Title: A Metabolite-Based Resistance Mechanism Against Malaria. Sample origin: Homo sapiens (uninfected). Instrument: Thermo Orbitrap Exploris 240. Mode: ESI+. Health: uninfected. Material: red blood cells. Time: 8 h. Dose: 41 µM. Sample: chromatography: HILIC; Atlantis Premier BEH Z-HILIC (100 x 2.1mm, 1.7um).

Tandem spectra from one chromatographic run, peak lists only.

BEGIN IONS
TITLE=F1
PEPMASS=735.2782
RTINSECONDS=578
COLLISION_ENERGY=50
239.1062 100
240.1094 19
277.0539 50
279.0530 14
515.1489 42
704.3468 15
END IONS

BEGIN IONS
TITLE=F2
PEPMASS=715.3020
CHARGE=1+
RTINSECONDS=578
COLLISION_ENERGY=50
124.9921 10
131.1182 19
239.1059 100
240.1091 50
241.1044 35
242.1039 14
540.3105 10
593.8937 10
END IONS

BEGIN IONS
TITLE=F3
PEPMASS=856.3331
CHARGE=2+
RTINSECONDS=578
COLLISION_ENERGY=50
186.9757 24
261.0877 100
766.7856 19
END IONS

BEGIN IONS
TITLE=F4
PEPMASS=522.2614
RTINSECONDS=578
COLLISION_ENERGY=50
90.8766 91
272.7646 85
300.0757 91
508.0480 100
END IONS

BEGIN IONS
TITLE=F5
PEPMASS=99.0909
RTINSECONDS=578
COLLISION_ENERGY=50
45.9776 93
96.9615 100
END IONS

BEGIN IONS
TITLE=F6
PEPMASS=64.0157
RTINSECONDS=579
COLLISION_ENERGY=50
44.1446 88
44.9099 87
45.1961 94
57.9746 100
END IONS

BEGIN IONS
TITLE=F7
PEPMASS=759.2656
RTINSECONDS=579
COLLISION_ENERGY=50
103.9797 6
183.2135 6
218.8340 6
243.7776 6
261.0884 10
269.7175 5
283.0703 100
434.0820 6
557.7971 6
END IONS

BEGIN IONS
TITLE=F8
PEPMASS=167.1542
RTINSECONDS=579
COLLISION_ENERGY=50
40.9047 13
42.7407 13
71.3643 12
81.7388 15
84.9597 23
167.1543 100
END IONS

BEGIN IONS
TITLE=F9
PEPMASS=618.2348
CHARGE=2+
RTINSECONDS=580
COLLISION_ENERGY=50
168.5067 75
228.4238 100
261.0896 86
362.7762 81
427.2652 71
442.0324 75
479.0393 92
1071.7578 96
END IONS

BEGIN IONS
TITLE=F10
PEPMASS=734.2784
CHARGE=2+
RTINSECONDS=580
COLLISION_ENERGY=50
224.7872 7
239.1062 100
240.1100 7
277.0533 44
515.1531 60
516.1568 11
605.9846 7
END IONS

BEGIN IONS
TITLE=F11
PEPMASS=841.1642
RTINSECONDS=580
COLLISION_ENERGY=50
108.1423 100
166.8003 74
701.6987 80
778.6887 80
END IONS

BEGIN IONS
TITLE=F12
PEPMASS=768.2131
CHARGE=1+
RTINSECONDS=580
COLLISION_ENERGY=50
232.9372 23
262.0080 41
263.0111 24
272.0134 21
292.0268 43
293.0243 100
371.4303 23
531.1268 47
693.7672 24
END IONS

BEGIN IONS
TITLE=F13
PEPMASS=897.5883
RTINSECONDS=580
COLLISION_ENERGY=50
146.2440 81
153.7823 96
235.0017 78
251.7929 99
302.7441 100
END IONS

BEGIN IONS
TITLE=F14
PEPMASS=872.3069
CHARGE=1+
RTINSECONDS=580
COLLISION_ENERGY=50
217.0609 20
277.0610 100
639.8424 20
END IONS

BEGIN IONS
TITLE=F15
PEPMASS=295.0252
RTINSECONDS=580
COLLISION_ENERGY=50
76.0371 7
249.8076 6
264.9773 10
293.0127 13
295.0255 100
END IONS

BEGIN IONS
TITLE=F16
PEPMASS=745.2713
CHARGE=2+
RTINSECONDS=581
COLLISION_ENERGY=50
156.0523 24
209.8154 21
246.4012 21
261.0899 100
277.0620 65
311.6361 24
406.7946 23
507.1723 29
END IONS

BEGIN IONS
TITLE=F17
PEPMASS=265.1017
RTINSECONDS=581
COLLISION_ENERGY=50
60.7726 5
61.3084 4
62.9194 5
72.6733 5
96.4817 4
114.0725 19
122.4380 5
147.7141 5
228.4320 6
247.0919 100
END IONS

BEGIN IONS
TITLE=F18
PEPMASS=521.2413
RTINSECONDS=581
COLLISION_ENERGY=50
68.3748 16
87.6219 16
102.2235 17
123.9748 17
254.3803 18
283.0703 100
END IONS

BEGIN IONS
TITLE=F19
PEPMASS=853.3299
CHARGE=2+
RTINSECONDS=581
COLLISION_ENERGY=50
193.9100 8
206.8243 8
239.1070 100
240.1070 17
241.1020 13
277.0609 40
278.0610 10
279.0592 21
366.0835 9
420.2682 8
1253.1227 10
END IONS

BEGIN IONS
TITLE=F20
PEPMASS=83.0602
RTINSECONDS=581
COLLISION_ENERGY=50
42.0338 100
83.0604 10
END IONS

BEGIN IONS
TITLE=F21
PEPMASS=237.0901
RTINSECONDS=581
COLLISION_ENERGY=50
97.0763 65
128.0946 100
183.9219 19
192.0548 25
END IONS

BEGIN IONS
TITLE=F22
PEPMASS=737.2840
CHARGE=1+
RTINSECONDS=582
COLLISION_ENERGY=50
157.1335 4
261.0879 100
END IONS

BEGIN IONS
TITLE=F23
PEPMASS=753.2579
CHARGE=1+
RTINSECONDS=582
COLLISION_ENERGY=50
277.0614 100
295.0644 2
515.1530 9
END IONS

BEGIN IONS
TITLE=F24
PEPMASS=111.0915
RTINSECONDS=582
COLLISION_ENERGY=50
70.0651 20
111.0916 100
END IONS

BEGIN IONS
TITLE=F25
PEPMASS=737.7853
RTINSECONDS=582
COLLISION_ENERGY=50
157.1335 4
261.0878 100
262.0906 6
END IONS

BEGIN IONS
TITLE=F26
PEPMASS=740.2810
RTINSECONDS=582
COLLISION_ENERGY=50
115.1347 4
157.1334 9
246.7215 4
261.0876 100
261.1190 8
262.0903 63
263.0851 45
264.0867 23
351.1218 4
511.0487 5
END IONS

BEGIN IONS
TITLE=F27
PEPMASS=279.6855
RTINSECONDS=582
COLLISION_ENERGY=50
58.0652 55
70.0654 40
84.0808 61
175.0194 36
206.1525 100
END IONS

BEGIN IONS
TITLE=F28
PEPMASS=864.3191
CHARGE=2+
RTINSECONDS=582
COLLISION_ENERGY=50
163.9178 7
180.8432 8
237.8451 9
261.0884 100
277.0611 51
479.4854 7
499.1898 10
821.3120 8
1016.4844 7
1189.5455 7
1467.5624 9
1494.7300 7
1619.7568 8
1644.4095 10
END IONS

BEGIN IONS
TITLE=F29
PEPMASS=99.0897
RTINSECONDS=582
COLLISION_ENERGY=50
47.3573 100
55.2146 86
59.0829 98
92.6324 93
END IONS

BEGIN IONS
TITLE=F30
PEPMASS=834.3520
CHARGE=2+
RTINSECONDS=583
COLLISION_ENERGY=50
209.6444 6
239.1062 100
329.1330 6
END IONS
